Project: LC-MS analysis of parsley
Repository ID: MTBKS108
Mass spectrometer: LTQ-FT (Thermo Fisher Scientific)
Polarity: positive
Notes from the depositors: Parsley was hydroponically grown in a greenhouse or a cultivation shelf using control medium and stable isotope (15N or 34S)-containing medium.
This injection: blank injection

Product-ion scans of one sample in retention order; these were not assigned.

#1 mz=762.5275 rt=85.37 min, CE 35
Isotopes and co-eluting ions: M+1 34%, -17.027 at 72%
x=334.3113 y=372;
x=468.0682 y=353;
x=505.3484 y=741;
x=530.3013 y=501;
x=674.2870 y=453;
x=702.3232 y=565;
x=709.1896 y=406;
x=724.3466 y=365;
x=742.8527 y=463;
x=744.6753 y=1000

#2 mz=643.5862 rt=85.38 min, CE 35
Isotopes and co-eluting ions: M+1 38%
x=221.1142 y=198;
x=297.1884 y=199;
x=376.0237 y=177;
x=417.0764 y=249;
x=457.6624 y=339;
x=471.4770 y=354;
x=511.2095 y=174;
x=583.4467 y=278;
x=607.5297 y=202;
x=625.3371 y=1000

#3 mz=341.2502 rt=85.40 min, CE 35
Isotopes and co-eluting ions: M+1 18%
x=121.0609 y=48;
x=135.0672 y=40;
x=157.0524 y=27;
x=173.0736 y=27;
x=183.0687 y=26;
x=231.1523 y=27;
x=247.2962 y=82;
x=295.2005 y=26;
x=305.2845 y=30;
x=323.2366 y=1000

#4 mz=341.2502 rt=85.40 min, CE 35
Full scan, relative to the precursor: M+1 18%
x=108.9473 y=17;
x=111.0399 y=13;
x=122.9991 y=22;
x=223.0513 y=13;
x=247.1925 y=15;
x=255.2045 y=20;
x=283.1447 y=13;
x=301.2745 y=37;
x=307.3070 y=81;
x=325.2701 y=1000

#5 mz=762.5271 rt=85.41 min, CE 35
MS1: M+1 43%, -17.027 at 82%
x=252.8626 y=210;
x=323.1195 y=155;
x=427.3468 y=184;
x=560.4305 y=380;
x=644.2316 y=211;
x=696.3355 y=209;
x=702.6201 y=236;
x=726.7684 y=190;
x=744.5011 y=1000;
x=745.2034 y=312

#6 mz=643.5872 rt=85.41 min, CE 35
x=349.2803 y=271;
x=397.3293 y=271;
x=409.8099 y=229;
x=433.4899 y=289;
x=452.1239 y=235;
x=479.3805 y=277;
x=511.2894 y=225;
x=515.3406 y=350;
x=620.2816 y=299;
x=625.3890 y=1000

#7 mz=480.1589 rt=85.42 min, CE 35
x=311.2451 y=301;
x=334.2789 y=374;
x=381.1088 y=271;
x=417.3139 y=465;
x=420.3083 y=439;
x=421.2490 y=649;
x=436.2744 y=306;
x=442.7278 y=301;
x=461.4139 y=488;
x=462.2714 y=1000

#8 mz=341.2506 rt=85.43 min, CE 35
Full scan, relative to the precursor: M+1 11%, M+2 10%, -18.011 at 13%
x=121.0476 y=44;
x=135.1022 y=46;
x=173.1252 y=21;
x=223.1999 y=20;
x=231.1122 y=28;
x=245.2485 y=35;
x=247.2074 y=74;
x=299.2347 y=34;
x=305.2026 y=42;
x=323.2350 y=1000

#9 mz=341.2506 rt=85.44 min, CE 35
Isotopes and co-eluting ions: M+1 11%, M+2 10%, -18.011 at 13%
x=108.9337 y=11;
x=111.0568 y=11;
x=149.1602 y=12;
x=165.1639 y=16;
x=247.3125 y=19;
x=249.2446 y=23;
x=255.0270 y=22;
x=301.3281 y=27;
x=307.2554 y=43;
x=325.1582 y=1000

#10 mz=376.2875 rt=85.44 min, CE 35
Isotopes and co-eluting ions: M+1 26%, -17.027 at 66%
x=139.1851 y=230;
x=172.8552 y=167;
x=192.9533 y=104;
x=248.1901 y=144;
x=257.8646 y=129;
x=319.3700 y=124;
x=320.1313 y=103;
x=340.8104 y=229;
x=358.1226 y=1000;
x=358.9589 y=885

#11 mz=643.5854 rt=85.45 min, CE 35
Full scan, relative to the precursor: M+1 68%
x=365.3232 y=215;
x=381.3761 y=222;
x=393.3367 y=207;
x=411.1589 y=209;
x=468.7128 y=311;
x=471.5773 y=379;
x=553.3810 y=343;
x=625.1765 y=1000;
x=626.1794 y=559;
x=629.3793 y=292

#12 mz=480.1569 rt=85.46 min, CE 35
x=214.1832 y=162;
x=305.2768 y=200;
x=334.2204 y=226;
x=378.3048 y=210;
x=420.2736 y=299;
x=421.3395 y=362;
x=422.2757 y=196;
x=423.4424 y=150;
x=436.7282 y=141;
x=462.3522 y=1000

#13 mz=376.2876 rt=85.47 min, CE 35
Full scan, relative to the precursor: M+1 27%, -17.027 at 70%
x=176.9494 y=224;
x=206.0803 y=158;
x=301.9131 y=163;
x=316.3137 y=188;
x=326.8614 y=287;
x=330.4086 y=200;
x=341.1180 y=637;
x=344.3952 y=190;
x=358.3903 y=1000;
x=359.2300 y=690

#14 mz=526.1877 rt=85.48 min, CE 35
x=248.9495 y=329;
x=351.3196 y=270;
x=414.8078 y=272;
x=437.1400 y=553;
x=465.5402 y=934;
x=477.3337 y=315;
x=490.5063 y=356;
x=496.2660 y=344;
x=507.4067 y=733;
x=508.4861 y=1000

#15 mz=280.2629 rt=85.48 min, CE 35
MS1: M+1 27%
x=128.0782 y=76;
x=210.1729 y=101;
x=234.1402 y=144;
x=235.9857 y=201;
x=245.2170 y=574;
x=249.0277 y=108;
x=252.2229 y=106;
x=262.1501 y=370;
x=263.2506 y=1000;
x=265.0921 y=451

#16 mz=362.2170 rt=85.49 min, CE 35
x=143.0355 y=67;
x=156.8613 y=85;
x=203.1383 y=68;
x=209.0711 y=90;
x=229.8520 y=120;
x=239.0791 y=114;
x=326.6802 y=138;
x=343.2726 y=79;
x=344.3126 y=1000;
x=345.2876 y=139

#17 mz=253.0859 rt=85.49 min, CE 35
x=128.8716 y=167;
x=147.0876 y=125;
x=151.0224 y=1000;
x=195.0817 y=181;
x=197.1308 y=409;
x=211.1616 y=174;
x=217.1394 y=200;
x=225.1874 y=171;
x=235.1835 y=648;
x=238.0208 y=159

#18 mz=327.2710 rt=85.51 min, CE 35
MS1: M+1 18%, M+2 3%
x=137.0382 y=60;
x=174.9425 y=65;
x=215.0854 y=57;
x=249.2614 y=44;
x=251.0929 y=226;
x=252.9989 y=327;
x=255.1890 y=172;
x=297.1982 y=63;
x=311.2845 y=1000;
x=312.2280 y=46

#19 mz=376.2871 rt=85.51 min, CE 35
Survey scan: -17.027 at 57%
x=147.0199 y=115;
x=206.2091 y=90;
x=265.2061 y=94;
x=293.0769 y=106;
x=307.2025 y=209;
x=330.9117 y=101;
x=340.3984 y=95;
x=341.1599 y=108;
x=358.1431 y=1000;
x=358.9221 y=300

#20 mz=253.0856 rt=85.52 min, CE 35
x=102.8741 y=71;
x=151.0144 y=1000;
x=152.0917 y=85;
x=175.1180 y=86;
x=177.1597 y=80;
x=195.2366 y=216;
x=197.0546 y=412;
x=225.1918 y=284;
x=235.1914 y=443;
x=237.9796 y=179

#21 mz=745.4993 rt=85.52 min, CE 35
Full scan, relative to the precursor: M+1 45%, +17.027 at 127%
x=307.1450 y=473;
x=367.1611 y=361;
x=539.3063 y=383;
x=559.1509 y=479;
x=573.6403 y=580;
x=603.4620 y=491;
x=699.5555 y=458;
x=710.7238 y=352;
x=727.3274 y=1000;
x=727.9604 y=411

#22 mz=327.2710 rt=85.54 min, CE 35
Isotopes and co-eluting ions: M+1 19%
x=175.0650 y=65;
x=177.0779 y=64;
x=181.0825 y=53;
x=215.1099 y=53;
x=251.0089 y=173;
x=252.9113 y=347;
x=255.0657 y=124;
x=283.0870 y=58;
x=293.1494 y=48;
x=311.2449 y=1000

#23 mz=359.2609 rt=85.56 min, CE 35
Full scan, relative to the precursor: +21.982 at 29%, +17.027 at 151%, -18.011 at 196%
x=245.0901 y=30;
x=247.2930 y=50;
x=251.2808 y=164;
x=255.1041 y=32;
x=265.2472 y=96;
x=282.8036 y=31;
x=322.9307 y=48;
x=328.0854 y=33;
x=341.2702 y=1000;
x=350.2227 y=57

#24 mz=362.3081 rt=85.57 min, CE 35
x=138.9871 y=147;
x=197.8039 y=103;
x=253.0675 y=114;
x=254.9967 y=107;
x=276.1673 y=144;
x=294.9195 y=108;
x=316.2602 y=112;
x=343.8199 y=292;
x=344.8400 y=1000;
x=353.3582 y=261

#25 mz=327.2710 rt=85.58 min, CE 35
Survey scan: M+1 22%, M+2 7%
x=183.1436 y=91;
x=197.1209 y=40;
x=228.9834 y=38;
x=251.1140 y=171;
x=252.9503 y=341;
x=255.1910 y=147;
x=283.0513 y=66;
x=293.1380 y=67;
x=297.2747 y=69;
x=311.2368 y=1000

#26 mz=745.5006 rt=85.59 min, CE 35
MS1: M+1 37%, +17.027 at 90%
x=211.0557 y=307;
x=399.0914 y=278;
x=441.2114 y=486;
x=521.2872 y=256;
x=571.5678 y=334;
x=584.5159 y=290;
x=615.4722 y=301;
x=649.2630 y=250;
x=685.2994 y=493;
x=727.2619 y=1000

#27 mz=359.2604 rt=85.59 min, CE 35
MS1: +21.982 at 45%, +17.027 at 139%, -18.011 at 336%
x=123.0743 y=33;
x=251.2769 y=106;
x=265.2210 y=189;
x=273.2814 y=22;
x=296.3303 y=36;
x=315.2425 y=28;
x=317.3458 y=33;
x=341.1845 y=1000;
x=342.0429 y=90;
x=350.3063 y=49

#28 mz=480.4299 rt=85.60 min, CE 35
x=266.8470 y=274;
x=294.9823 y=316;
x=362.8983 y=200;
x=420.3520 y=925;
x=421.0227 y=347;
x=422.3879 y=293;
x=432.5113 y=484;
x=462.3852 y=1000;
x=463.2648 y=711;
x=464.3022 y=243

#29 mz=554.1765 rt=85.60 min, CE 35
x=307.3214 y=286;
x=339.3144 y=317;
x=371.0669 y=416;
x=421.2205 y=323;
x=423.0021 y=393;
x=491.0497 y=462;
x=493.2758 y=440;
x=495.1614 y=619;
x=535.6588 y=1000;
x=537.4442 y=357

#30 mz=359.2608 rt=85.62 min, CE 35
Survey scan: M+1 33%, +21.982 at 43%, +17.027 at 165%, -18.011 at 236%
x=213.0573 y=52;
x=227.2377 y=34;
x=247.1644 y=57;
x=271.0307 y=61;
x=286.1498 y=35;
x=314.2350 y=33;
x=323.2977 y=87;
x=338.9391 y=38;
x=341.2253 y=1000;
x=349.8033 y=45

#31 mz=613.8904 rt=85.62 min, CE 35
x=193.1490 y=523;
x=279.1543 y=521;
x=295.1420 y=690;
x=425.3448 y=960;
x=511.3318 y=911;
x=525.3551 y=1000;
x=539.2208 y=522;
x=577.9305 y=874;
x=595.1315 y=715;
x=596.2662 y=598

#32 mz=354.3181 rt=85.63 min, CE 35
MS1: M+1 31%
x=129.0713 y=26;
x=195.1700 y=14;
x=268.2711 y=13;
x=295.2421 y=59;
x=308.6945 y=17;
x=313.2641 y=1000;
x=318.3123 y=37;
x=331.2889 y=260;
x=336.2166 y=764;
x=337.3077 y=30

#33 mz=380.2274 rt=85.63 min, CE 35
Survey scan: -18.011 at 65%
x=281.1580 y=61;
x=304.3536 y=69;
x=321.1802 y=81;
x=324.3262 y=99;
x=331.2545 y=61;
x=334.3393 y=145;
x=344.1812 y=81;
x=345.2898 y=55;
x=362.4200 y=1000;
x=363.3909 y=122

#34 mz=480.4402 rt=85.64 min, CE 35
x=161.0067 y=103;
x=172.8500 y=76;
x=180.9863 y=128;
x=294.2304 y=76;
x=339.4101 y=95;
x=350.3188 y=102;
x=429.2212 y=87;
x=452.3521 y=80;
x=462.3181 y=1000;
x=463.3615 y=149

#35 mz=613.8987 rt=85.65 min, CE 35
x=277.1355 y=233;
x=327.3075 y=281;
x=368.1574 y=353;
x=483.3932 y=430;
x=494.9958 y=217;
x=525.4323 y=348;
x=553.6642 y=273;
x=555.3742 y=255;
x=595.3760 y=1000;
x=596.7683 y=288

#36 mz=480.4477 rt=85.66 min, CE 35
x=378.3686 y=124;
x=392.3667 y=179;
x=416.7985 y=111;
x=420.4668 y=255;
x=444.2780 y=145;
x=445.2946 y=190;
x=448.9978 y=142;
x=462.2893 y=1000;
x=463.1011 y=424;
x=463.7621 y=236

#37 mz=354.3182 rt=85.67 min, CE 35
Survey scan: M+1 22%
x=111.0889 y=54;
x=278.0862 y=31;
x=295.3499 y=57;
x=296.2816 y=26;
x=313.1313 y=1000;
x=319.2666 y=12;
x=326.2940 y=18;
x=331.0865 y=458;
x=336.2632 y=821;
x=337.3351 y=18

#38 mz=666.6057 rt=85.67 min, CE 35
x=494.3062 y=95;
x=526.6010 y=123;
x=548.1799 y=126;
x=555.1403 y=96;
x=557.4466 y=158;
x=581.3544 y=125;
x=607.4656 y=328;
x=635.6597 y=189;
x=648.6053 y=1000;
x=649.5192 y=171

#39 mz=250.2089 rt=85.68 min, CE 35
x=95.9525 y=123;
x=114.9605 y=287;
x=116.0566 y=284;
x=173.2090 y=353;
x=174.0057 y=1000;
x=204.1284 y=319;
x=206.0182 y=144;
x=208.7903 y=99;
x=232.1824 y=522;
x=233.0684 y=123

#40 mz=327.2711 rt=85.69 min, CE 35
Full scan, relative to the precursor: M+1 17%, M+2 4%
x=129.1577 y=40;
x=213.1069 y=29;
x=214.0811 y=38;
x=228.0834 y=34;
x=249.1855 y=48;
x=250.1687 y=71;
x=282.2765 y=33;
x=292.3001 y=44;
x=310.1256 y=1000;
x=311.0566 y=70

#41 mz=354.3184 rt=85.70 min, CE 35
x=209.1093 y=14;
x=266.8933 y=19;
x=277.7602 y=11;
x=286.1162 y=11;
x=308.2646 y=13;
x=313.1097 y=1000;
x=318.2499 y=29;
x=331.0929 y=271;
x=336.3062 y=727

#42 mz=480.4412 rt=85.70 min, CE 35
x=308.0405 y=230;
x=309.2448 y=197;
x=334.1593 y=200;
x=366.3388 y=359;
x=434.2278 y=478;
x=444.1680 y=345;
x=461.8913 y=349;
x=462.5013 y=1000;
x=463.3919 y=573;
x=471.1025 y=228

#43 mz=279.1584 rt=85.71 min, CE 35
x=148.9110 y=305;
x=166.9665 y=512;
x=192.9346 y=488;
x=204.8765 y=338;
x=221.0562 y=761;
x=235.0621 y=1000;
x=243.1627 y=256;
x=252.9012 y=153;
x=261.2008 y=550;
x=263.1855 y=377

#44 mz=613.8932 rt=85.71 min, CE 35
x=251.1719 y=340;
x=307.2590 y=596;
x=351.2635 y=486;
x=353.3010 y=370;
x=409.4922 y=437;
x=525.4078 y=574;
x=553.1888 y=1000;
x=567.7691 y=470;
x=578.6010 y=773;
x=595.5024 y=641

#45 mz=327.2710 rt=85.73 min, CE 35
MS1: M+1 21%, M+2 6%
x=128.8657 y=33;
x=214.2105 y=44;
x=227.1784 y=26;
x=228.1643 y=41;
x=250.2000 y=95;
x=282.1068 y=46;
x=292.2495 y=40;
x=309.0797 y=56;
x=310.2462 y=1000;
x=311.1354 y=71

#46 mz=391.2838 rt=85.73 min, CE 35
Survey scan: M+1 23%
x=148.9272 y=1000;
x=150.0250 y=943;
x=166.9582 y=238;
x=167.9406 y=182;
x=260.9616 y=264;
x=279.8564 y=359;
x=329.2097 y=254;
x=334.3592 y=350;
x=374.3456 y=344;
x=375.2336 y=314

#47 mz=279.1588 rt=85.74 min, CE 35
x=148.9596 y=496;
x=167.0273 y=747;
x=193.0960 y=513;
x=204.8743 y=528;
x=206.9730 y=345;
x=220.9945 y=512;
x=235.0735 y=1000;
x=243.2224 y=254;
x=261.1579 y=591;
x=263.0074 y=458

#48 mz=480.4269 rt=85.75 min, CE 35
x=253.0932 y=164;
x=392.4566 y=141;
x=393.4635 y=186;
x=417.3912 y=223;
x=420.3362 y=325;
x=429.0998 y=156;
x=434.0642 y=387;
x=444.5152 y=249;
x=462.3710 y=1000;
x=463.2832 y=678

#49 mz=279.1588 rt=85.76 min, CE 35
x=149.0560 y=250;
x=166.9028 y=693;
x=192.9563 y=490;
x=200.9423 y=155;
x=204.9583 y=308;
x=221.1435 y=649;
x=235.0555 y=1000;
x=237.2558 y=128;
x=261.2834 y=708;
x=263.1404 y=597

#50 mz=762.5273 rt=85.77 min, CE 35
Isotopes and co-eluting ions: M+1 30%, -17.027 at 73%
x=292.3356 y=284;
x=345.2436 y=304;
x=369.0254 y=358;
x=439.2325 y=359;
x=475.9079 y=453;
x=562.0945 y=245;
x=703.5163 y=256;
x=704.2480 y=331;
x=726.2294 y=332;
x=744.4404 y=1000

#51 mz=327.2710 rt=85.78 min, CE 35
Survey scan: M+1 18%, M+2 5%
x=129.0034 y=26;
x=131.0577 y=22;
x=156.0508 y=21;
x=214.1351 y=44;
x=228.1140 y=24;
x=250.1511 y=94;
x=282.2359 y=39;
x=292.2043 y=42;
x=310.1979 y=1000;
x=311.0906 y=65

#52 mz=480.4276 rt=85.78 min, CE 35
x=332.3318 y=155;
x=334.6937 y=223;
x=380.1206 y=231;
x=422.2321 y=440;
x=423.4505 y=163;
x=440.4637 y=139;
x=444.2903 y=197;
x=450.1964 y=148;
x=462.3316 y=1000;
x=463.3880 y=455

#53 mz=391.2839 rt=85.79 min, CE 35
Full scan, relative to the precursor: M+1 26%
x=149.0044 y=1000;
x=150.0390 y=315;
x=166.8351 y=357;
x=168.0730 y=68;
x=260.7849 y=64;
x=328.3459 y=74;
x=348.2108 y=76;
x=357.1626 y=104;
x=374.2465 y=390;
x=374.9092 y=188

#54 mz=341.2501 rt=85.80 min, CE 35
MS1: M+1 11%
x=121.0616 y=43;
x=135.1224 y=64;
x=149.1513 y=28;
x=173.1139 y=21;
x=183.0442 y=20;
x=231.1386 y=35;
x=247.2378 y=82;
x=299.1618 y=24;
x=305.2354 y=48;
x=323.2453 y=1000

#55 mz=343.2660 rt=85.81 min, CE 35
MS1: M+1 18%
x=109.0346 y=23;
x=123.0642 y=26;
x=175.1101 y=19;
x=247.2899 y=24;
x=249.2291 y=31;
x=255.1603 y=23;
x=301.3157 y=27;
x=307.1526 y=40;
x=325.1663 y=1000;
x=326.0534 y=13

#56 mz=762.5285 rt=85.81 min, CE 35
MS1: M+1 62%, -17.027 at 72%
x=289.1217 y=680;
x=294.3035 y=394;
x=322.8798 y=482;
x=338.0174 y=363;
x=365.9490 y=362;
x=421.3295 y=366;
x=573.6874 y=394;
x=677.1859 y=400;
x=738.5641 y=485;
x=744.6704 y=1000

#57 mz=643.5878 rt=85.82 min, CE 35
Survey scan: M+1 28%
x=195.0627 y=298;
x=353.2975 y=246;
x=381.1414 y=239;
x=411.3589 y=279;
x=442.4286 y=227;
x=513.1828 y=456;
x=544.4656 y=246;
x=555.4556 y=359;
x=625.2927 y=1000;
x=626.4660 y=225

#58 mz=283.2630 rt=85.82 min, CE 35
x=95.0488 y=159;
x=97.0603 y=96;
x=109.0608 y=148;
x=122.9842 y=86;
x=135.0852 y=223;
x=149.0806 y=82;
x=151.1484 y=76;
x=163.1565 y=102;
x=265.2059 y=1000;
x=267.0596 y=203

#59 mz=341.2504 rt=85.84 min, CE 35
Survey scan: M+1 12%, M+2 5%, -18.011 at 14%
x=120.9513 y=39;
x=135.1144 y=51;
x=156.9132 y=23;
x=186.9344 y=23;
x=231.1393 y=46;
x=245.2062 y=24;
x=247.1579 y=76;
x=299.2261 y=23;
x=305.2195 y=39;
x=323.2029 y=1000

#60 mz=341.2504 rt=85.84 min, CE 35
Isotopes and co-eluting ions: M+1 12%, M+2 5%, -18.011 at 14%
x=109.0776 y=22;
x=122.9702 y=14;
x=171.0504 y=13;
x=174.8885 y=12;
x=247.2709 y=27;
x=249.2722 y=15;
x=255.0899 y=23;
x=301.1904 y=30;
x=307.2950 y=56;
x=325.1916 y=1000

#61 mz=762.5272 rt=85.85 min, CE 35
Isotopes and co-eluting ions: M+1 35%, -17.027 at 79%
x=329.1328 y=368;
x=434.3840 y=398;
x=514.5073 y=343;
x=531.6600 y=393;
x=574.5325 y=530;
x=642.3253 y=319;
x=643.3122 y=302;
x=726.4126 y=292;
x=739.4796 y=459;
x=744.1068 y=1000

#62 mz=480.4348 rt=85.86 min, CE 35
x=230.0781 y=108;
x=350.1797 y=216;
x=392.1490 y=131;
x=395.3904 y=123;
x=396.2313 y=125;
x=420.2954 y=151;
x=434.0698 y=170;
x=435.1898 y=269;
x=462.3202 y=1000;
x=463.2000 y=497

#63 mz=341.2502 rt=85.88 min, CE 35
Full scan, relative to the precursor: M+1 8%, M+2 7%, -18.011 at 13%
x=120.9900 y=37;
x=135.0177 y=59;
x=142.9560 y=21;
x=149.0160 y=32;
x=169.0584 y=23;
x=231.1405 y=23;
x=247.2883 y=67;
x=299.2283 y=26;
x=305.2393 y=35;
x=323.2122 y=1000

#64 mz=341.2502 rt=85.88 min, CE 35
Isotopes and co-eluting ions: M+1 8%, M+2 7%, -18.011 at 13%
x=108.9973 y=21;
x=111.1121 y=24;
x=123.0275 y=16;
x=249.2901 y=24;
x=255.1306 y=16;
x=273.2630 y=18;
x=301.2755 y=25;
x=307.2214 y=95;
x=323.8032 y=15;
x=325.2214 y=1000

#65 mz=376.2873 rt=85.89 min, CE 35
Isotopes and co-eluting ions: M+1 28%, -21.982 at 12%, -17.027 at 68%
x=111.1113 y=317;
x=116.8952 y=284;
x=154.9339 y=358;
x=191.0649 y=191;
x=327.1176 y=265;
x=340.7424 y=605;
x=345.1693 y=225;
x=357.0793 y=363;
x=358.0567 y=1000;
x=359.1887 y=994

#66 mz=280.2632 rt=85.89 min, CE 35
x=134.9940 y=36;
x=142.0242 y=49;
x=149.0030 y=52;
x=161.1302 y=33;
x=163.1289 y=38;
x=184.1100 y=33;
x=236.1279 y=40;
x=245.1730 y=491;
x=263.1705 y=1000;
x=265.0399 y=72

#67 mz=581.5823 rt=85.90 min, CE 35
x=253.0154 y=583;
x=449.3157 y=966;
x=451.1918 y=544;
x=464.4865 y=635;
x=493.3811 y=501;
x=521.3127 y=894;
x=523.0942 y=782;
x=524.4238 y=498;
x=537.3406 y=520;
x=563.7087 y=1000

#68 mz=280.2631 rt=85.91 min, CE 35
x=135.0014 y=38;
x=149.0898 y=48;
x=161.1839 y=53;
x=165.1007 y=57;
x=179.1397 y=60;
x=245.2559 y=618;
x=249.1077 y=40;
x=262.0588 y=105;
x=263.1867 y=1000;
x=265.0819 y=73

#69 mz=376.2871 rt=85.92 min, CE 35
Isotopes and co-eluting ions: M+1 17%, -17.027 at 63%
x=113.0057 y=459;
x=288.0678 y=348;
x=292.2719 y=388;
x=309.2507 y=363;
x=314.1047 y=459;
x=317.2012 y=312;
x=318.3827 y=567;
x=327.1929 y=622;
x=341.1707 y=1000;
x=359.2419 y=278

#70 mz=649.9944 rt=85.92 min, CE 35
x=295.2416 y=411;
x=461.2568 y=256;
x=519.5527 y=253;
x=575.2013 y=218;
x=589.5043 y=214;
x=591.4769 y=254;
x=593.3908 y=614;
x=604.0618 y=472;
x=631.4276 y=1000;
x=632.4716 y=937

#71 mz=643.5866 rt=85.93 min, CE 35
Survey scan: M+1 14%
x=208.9938 y=433;
x=235.2460 y=366;
x=502.3311 y=538;
x=511.1707 y=446;
x=513.2210 y=331;
x=555.4672 y=437;
x=583.3885 y=435;
x=597.8770 y=424;
x=611.2391 y=400;
x=625.2730 y=1000

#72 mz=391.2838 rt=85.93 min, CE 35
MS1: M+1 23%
x=149.0869 y=1000;
x=150.0834 y=257;
x=166.8597 y=347;
x=167.8720 y=180;
x=279.9634 y=157;
x=282.0979 y=117;
x=346.1719 y=221;
x=351.0268 y=147;
x=374.3025 y=708;
x=375.2522 y=195

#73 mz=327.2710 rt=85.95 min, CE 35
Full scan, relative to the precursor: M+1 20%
x=137.0050 y=46;
x=181.1343 y=48;
x=182.9911 y=46;
x=249.2849 y=54;
x=250.9956 y=147;
x=252.9280 y=285;
x=255.1220 y=167;
x=293.2072 y=49;
x=311.2068 y=1000;
x=312.1556 y=67

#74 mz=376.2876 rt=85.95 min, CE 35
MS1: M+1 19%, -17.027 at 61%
x=111.0726 y=142;
x=209.0466 y=231;
x=267.0682 y=158;
x=316.1284 y=230;
x=326.9714 y=224;
x=334.2384 y=185;
x=335.2095 y=300;
x=345.2142 y=610;
x=358.0630 y=1000;
x=359.1756 y=642

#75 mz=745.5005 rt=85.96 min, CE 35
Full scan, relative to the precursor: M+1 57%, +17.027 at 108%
x=341.1780 y=421;
x=511.3593 y=633;
x=572.6255 y=597;
x=573.2532 y=632;
x=629.4115 y=582;
x=659.5153 y=421;
x=669.4111 y=510;
x=701.3714 y=1000;
x=713.4695 y=601;
x=727.3366 y=834

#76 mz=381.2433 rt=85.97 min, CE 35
x=214.9985 y=36;
x=249.3065 y=42;
x=265.2967 y=38;
x=293.2463 y=89;
x=294.8997 y=32;
x=321.2162 y=237;
x=323.2287 y=191;
x=339.2904 y=45;
x=345.3456 y=92;
x=363.2822 y=1000

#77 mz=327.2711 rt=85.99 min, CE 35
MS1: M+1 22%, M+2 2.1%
x=136.9373 y=61;
x=174.9912 y=56;
x=183.0457 y=85;
x=213.1649 y=50;
x=214.8616 y=46;
x=250.9386 y=132;
x=253.0330 y=307;
x=255.0350 y=130;
x=283.1143 y=58;
x=311.2860 y=1000

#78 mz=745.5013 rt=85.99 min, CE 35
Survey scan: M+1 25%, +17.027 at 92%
x=239.2280 y=431;
x=251.9574 y=553;
x=298.2216 y=439;
x=523.4232 y=541;
x=573.6112 y=1000;
x=574.9245 y=508;
x=615.4019 y=474;
x=633.2563 y=496;
x=657.5383 y=394;
x=685.7364 y=507

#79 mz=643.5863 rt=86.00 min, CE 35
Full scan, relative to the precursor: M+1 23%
x=253.0943 y=750;
x=279.1688 y=1000;
x=381.2131 y=842;
x=419.4469 y=910;
x=423.8456 y=605;
x=448.3825 y=713;
x=455.2607 y=601;
x=585.4405 y=714;
x=596.9254 y=570;
x=625.4755 y=916

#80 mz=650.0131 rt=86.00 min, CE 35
x=324.9793 y=272;
x=402.4695 y=213;
x=491.4978 y=228;
x=547.9785 y=274;
x=589.1976 y=260;
x=590.2550 y=301;
x=591.2841 y=247;
x=605.0380 y=228;
x=631.4000 y=1000;
x=632.6039 y=356

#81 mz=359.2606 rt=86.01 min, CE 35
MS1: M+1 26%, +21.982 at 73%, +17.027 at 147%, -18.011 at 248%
x=130.0302 y=35;
x=148.0382 y=62;
x=251.2693 y=234;
x=265.3105 y=68;
x=300.3581 y=42;
x=310.0659 y=63;
x=323.2526 y=63;
x=331.2532 y=38;
x=340.6684 y=157;
x=341.3037 y=1000

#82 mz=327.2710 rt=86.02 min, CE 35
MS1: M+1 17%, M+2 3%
x=131.1680 y=35;
x=136.8824 y=44;
x=177.0445 y=36;
x=250.9605 y=111;
x=252.9013 y=289;
x=255.1085 y=114;
x=269.1349 y=38;
x=297.2891 y=43;
x=301.1850 y=35;
x=311.2004 y=1000

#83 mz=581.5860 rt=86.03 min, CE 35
x=347.3649 y=465;
x=393.3159 y=643;
x=407.2780 y=792;
x=433.3981 y=562;
x=493.3389 y=1000;
x=507.2169 y=472;
x=521.3179 y=965;
x=535.3022 y=575;
x=548.9595 y=587;
x=563.3242 y=584

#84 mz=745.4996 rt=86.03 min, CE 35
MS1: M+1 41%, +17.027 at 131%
x=281.2310 y=1000;
x=296.0689 y=402;
x=461.2566 y=793;
x=573.7654 y=438;
x=583.6376 y=456;
x=613.2900 y=920;
x=657.6120 y=402;
x=671.5642 y=496;
x=726.7689 y=629;
x=727.5488 y=728

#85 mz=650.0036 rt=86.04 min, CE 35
x=460.5458 y=281;
x=477.3351 y=773;
x=526.4788 y=334;
x=561.4169 y=344;
x=589.3583 y=250;
x=590.6267 y=422;
x=593.4598 y=504;
x=616.5882 y=236;
x=631.4006 y=1000;
x=632.4852 y=347

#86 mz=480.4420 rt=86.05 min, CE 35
x=236.1442 y=130;
x=291.2189 y=100;
x=292.2784 y=142;
x=391.1870 y=194;
x=394.4472 y=101;
x=420.4132 y=168;
x=422.3615 y=194;
x=434.1128 y=155;
x=462.3578 y=1000;
x=463.3343 y=490

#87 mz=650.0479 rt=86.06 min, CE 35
x=399.1561 y=197;
x=491.5100 y=178;
x=536.1997 y=196;
x=575.5021 y=189;
x=588.4367 y=253;
x=589.5435 y=258;
x=590.4698 y=264;
x=593.4596 y=191;
x=631.5568 y=1000;
x=632.5771 y=418

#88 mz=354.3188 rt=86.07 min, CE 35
x=295.3302 y=81;
x=308.2592 y=21;
x=310.1189 y=14;
x=313.2491 y=1000;
x=318.2564 y=54;
x=320.2545 y=13;
x=330.9709 y=361;
x=336.2755 y=804;
x=337.2618 y=51

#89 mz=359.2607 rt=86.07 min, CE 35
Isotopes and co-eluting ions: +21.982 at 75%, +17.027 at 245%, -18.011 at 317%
x=129.9990 y=119;
x=130.9525 y=60;
x=132.9323 y=65;
x=135.1364 y=48;
x=148.0457 y=46;
x=149.1544 y=68;
x=247.2554 y=97;
x=299.1335 y=66;
x=323.3184 y=154;
x=341.3484 y=1000

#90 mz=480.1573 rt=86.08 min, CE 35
x=261.1559 y=210;
x=308.2878 y=198;
x=309.2639 y=223;
x=361.7882 y=244;
x=391.3692 y=263;
x=419.3763 y=279;
x=434.3102 y=533;
x=444.2423 y=584;
x=461.3335 y=746;
x=462.3220 y=1000

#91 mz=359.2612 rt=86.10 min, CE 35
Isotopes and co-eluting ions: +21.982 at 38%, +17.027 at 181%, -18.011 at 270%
x=121.0042 y=58;
x=129.9958 y=132;
x=130.9415 y=55;
x=187.1251 y=46;
x=240.9434 y=46;
x=251.2021 y=186;
x=265.2094 y=79;
x=313.2779 y=54;
x=341.1842 y=1000;
x=342.2360 y=52

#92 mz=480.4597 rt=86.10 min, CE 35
x=253.1766 y=127;
x=337.3347 y=171;
x=349.4112 y=245;
x=400.4085 y=120;
x=406.4610 y=110;
x=420.7250 y=217;
x=444.9603 y=192;
x=448.3743 y=115;
x=462.3517 y=1000;
x=463.2711 y=296

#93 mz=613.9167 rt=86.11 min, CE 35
x=297.1903 y=431;
x=307.2361 y=425;
x=326.2289 y=348;
x=341.3599 y=426;
x=411.2714 y=336;
x=457.5159 y=407;
x=483.5046 y=378;
x=484.9638 y=302;
x=553.5985 y=464;
x=595.3820 y=1000

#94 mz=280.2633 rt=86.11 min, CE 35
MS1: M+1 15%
x=109.1137 y=51;
x=133.1090 y=51;
x=149.1184 y=69;
x=175.1275 y=66;
x=235.2187 y=53;
x=239.2644 y=82;
x=245.1749 y=354;
x=263.1688 y=411;
x=264.1638 y=1000;
x=265.1014 y=181

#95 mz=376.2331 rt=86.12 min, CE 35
x=150.9215 y=157;
x=159.1427 y=93;
x=233.0538 y=92;
x=243.2255 y=96;
x=267.2451 y=87;
x=316.3658 y=195;
x=341.3455 y=219;
x=349.2078 y=139;
x=358.0923 y=1000;
x=359.1206 y=450

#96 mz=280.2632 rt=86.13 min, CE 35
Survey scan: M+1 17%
x=134.8731 y=59;
x=149.1451 y=60;
x=199.1956 y=59;
x=223.1524 y=100;
x=239.1777 y=106;
x=245.2534 y=252;
x=246.1956 y=537;
x=263.2039 y=334;
x=264.2276 y=1000;
x=265.1843 y=139

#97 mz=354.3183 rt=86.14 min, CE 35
x=218.2089 y=17;
x=223.9700 y=22;
x=295.2628 y=50;
x=308.2303 y=21;
x=312.7079 y=112;
x=313.3417 y=1000;
x=318.3314 y=39;
x=331.0893 y=369;
x=336.2393 y=709;
x=337.3918 y=17

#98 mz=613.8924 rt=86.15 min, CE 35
x=351.3790 y=292;
x=365.4254 y=265;
x=393.7924 y=453;
x=409.2812 y=337;
x=423.3456 y=322;
x=454.2049 y=315;
x=553.3859 y=270;
x=554.7504 y=331;
x=595.2564 y=1000;
x=596.3334 y=297

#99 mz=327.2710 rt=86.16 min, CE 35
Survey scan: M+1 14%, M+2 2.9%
x=111.0497 y=36;
x=128.9660 y=38;
x=143.0392 y=32;
x=214.0527 y=43;
x=228.1883 y=45;
x=250.2846 y=61;
x=282.1123 y=40;
x=292.1503 y=48;
x=310.1973 y=1000;
x=311.1782 y=58

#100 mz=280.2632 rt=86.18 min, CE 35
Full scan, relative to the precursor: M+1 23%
x=97.0715 y=42;
x=221.1062 y=36;
x=223.1389 y=59;
x=239.2162 y=41;
x=245.2025 y=258;
x=246.2115 y=642;
x=263.2748 y=542;
x=264.2791 y=1000;
x=265.0526 y=194;
x=266.1273 y=42

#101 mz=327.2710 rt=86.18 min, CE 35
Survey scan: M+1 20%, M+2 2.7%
x=110.9527 y=26;
x=129.0376 y=38;
x=214.1976 y=59;
x=228.1514 y=69;
x=250.1497 y=65;
x=279.1656 y=27;
x=282.2698 y=45;
x=292.3230 y=40;
x=310.1692 y=1000;
x=311.1708 y=50

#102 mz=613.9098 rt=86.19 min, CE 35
x=223.2296 y=512;
x=325.2338 y=579;
x=367.1260 y=523;
x=441.1119 y=700;
x=455.3831 y=568;
x=535.6011 y=456;
x=553.4296 y=591;
x=560.2031 y=449;
x=582.3708 y=548;
x=595.3372 y=1000

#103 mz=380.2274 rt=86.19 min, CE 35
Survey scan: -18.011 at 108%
x=280.1831 y=110;
x=317.6777 y=140;
x=320.2383 y=261;
x=322.1797 y=148;
x=334.0246 y=212;
x=339.1901 y=70;
x=344.2571 y=267;
x=345.3026 y=149;
x=362.2546 y=1000;
x=363.1723 y=100

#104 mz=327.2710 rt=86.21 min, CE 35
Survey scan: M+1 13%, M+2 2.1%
x=110.9546 y=35;
x=214.1388 y=47;
x=227.2803 y=36;
x=242.1504 y=22;
x=250.2569 y=40;
x=282.1595 y=37;
x=292.2820 y=49;
x=297.2225 y=33;
x=310.1851 y=1000;
x=311.1541 y=46

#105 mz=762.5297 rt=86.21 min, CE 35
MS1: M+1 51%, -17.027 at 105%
x=251.9950 y=463;
x=332.2953 y=335;
x=441.3759 y=514;
x=495.7869 y=349;
x=507.5059 y=432;
x=589.5752 y=505;
x=630.5043 y=402;
x=651.9641 y=686;
x=744.1077 y=627;
x=745.0828 y=1000

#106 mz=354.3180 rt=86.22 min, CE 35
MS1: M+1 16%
x=129.1255 y=15;
x=260.3088 y=12;
x=267.1186 y=11;
x=292.0203 y=12;
x=295.2805 y=87;
x=313.2393 y=1000;
x=331.0839 y=343;
x=336.2623 y=654;
x=337.1917 y=14;
x=337.7947 y=14

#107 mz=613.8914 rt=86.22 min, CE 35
x=235.0110 y=390;
x=381.1496 y=417;
x=483.4180 y=404;
x=553.4114 y=575;
x=564.5590 y=348;
x=571.9473 y=418;
x=577.9515 y=507;
x=579.5003 y=347;
x=595.2467 y=1000;
x=596.0776 y=322

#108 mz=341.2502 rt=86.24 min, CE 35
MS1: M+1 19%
x=106.8858 y=22;
x=121.0646 y=49;
x=135.0995 y=49;
x=149.0149 y=27;
x=173.0927 y=23;
x=183.0634 y=23;
x=245.1574 y=25;
x=247.2597 y=54;
x=305.3102 y=40;
x=323.1930 y=1000

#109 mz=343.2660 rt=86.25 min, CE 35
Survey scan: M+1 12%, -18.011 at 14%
x=110.9831 y=15;
x=123.0283 y=16;
x=137.0538 y=12;
x=150.9595 y=12;
x=206.7920 y=17;
x=249.1033 y=15;
x=297.2700 y=15;
x=301.2165 y=16;
x=307.2829 y=84;
x=325.2429 y=1000

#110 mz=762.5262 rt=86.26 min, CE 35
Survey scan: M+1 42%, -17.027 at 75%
x=334.3268 y=661;
x=416.9695 y=459;
x=472.5525 y=374;
x=482.9142 y=355;
x=504.5434 y=374;
x=575.7579 y=686;
x=632.5183 y=410;
x=702.4581 y=1000;
x=726.2286 y=293;
x=744.8868 y=277

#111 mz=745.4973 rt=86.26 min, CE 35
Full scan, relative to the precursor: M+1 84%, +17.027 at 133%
x=363.3465 y=340;
x=364.1213 y=389;
x=431.2417 y=961;
x=574.3224 y=567;
x=642.0864 y=417;
x=650.7810 y=463;
x=660.4067 y=438;
x=697.1880 y=548;
x=702.7700 y=353;
x=728.4557 y=1000

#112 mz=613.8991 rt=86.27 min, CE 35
x=250.9798 y=760;
x=339.0239 y=497;
x=425.0585 y=399;
x=536.4740 y=337;
x=539.3005 y=371;
x=553.5584 y=366;
x=577.3751 y=969;
x=595.2460 y=1000;
x=596.0909 y=738;
x=596.7725 y=665

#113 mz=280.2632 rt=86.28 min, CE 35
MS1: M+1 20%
x=135.0006 y=40;
x=149.0523 y=39;
x=163.1441 y=33;
x=165.0310 y=37;
x=189.1604 y=39;
x=221.1077 y=47;
x=245.1403 y=532;
x=262.1828 y=39;
x=263.2186 y=1000;
x=265.0930 y=36

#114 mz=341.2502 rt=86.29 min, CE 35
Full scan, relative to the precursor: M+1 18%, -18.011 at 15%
x=120.9919 y=38;
x=135.0485 y=44;
x=157.1230 y=24;
x=183.1042 y=22;
x=223.2410 y=21;
x=245.2182 y=26;
x=247.2377 y=55;
x=299.2442 y=35;
x=305.2111 y=40;
x=323.2645 y=1000

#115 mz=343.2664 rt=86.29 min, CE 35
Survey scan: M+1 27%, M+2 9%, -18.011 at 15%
x=109.1452 y=21;
x=122.9936 y=25;
x=168.9850 y=20;
x=175.1112 y=26;
x=247.3036 y=33;
x=255.1755 y=22;
x=301.1306 y=35;
x=307.2545 y=87;
x=324.7501 y=226;
x=325.3938 y=1000

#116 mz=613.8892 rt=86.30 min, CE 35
x=423.2804 y=403;
x=439.3915 y=501;
x=441.3116 y=313;
x=481.3586 y=375;
x=525.3290 y=370;
x=535.3289 y=411;
x=553.6594 y=688;
x=567.3945 y=378;
x=595.5864 y=1000;
x=596.5800 y=681

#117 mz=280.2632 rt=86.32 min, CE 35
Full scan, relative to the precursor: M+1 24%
x=149.1779 y=38;
x=165.0680 y=49;
x=170.1107 y=36;
x=175.1068 y=27;
x=179.1088 y=35;
x=184.2004 y=27;
x=217.2039 y=26;
x=245.2612 y=427;
x=263.1434 y=1000;
x=265.0869 y=44

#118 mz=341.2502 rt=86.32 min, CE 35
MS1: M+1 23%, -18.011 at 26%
x=121.0133 y=50;
x=135.0706 y=41;
x=169.0231 y=27;
x=172.9878 y=22;
x=187.0720 y=24;
x=245.1855 y=38;
x=247.2808 y=72;
x=299.1868 y=29;
x=305.1437 y=35;
x=323.2249 y=1000
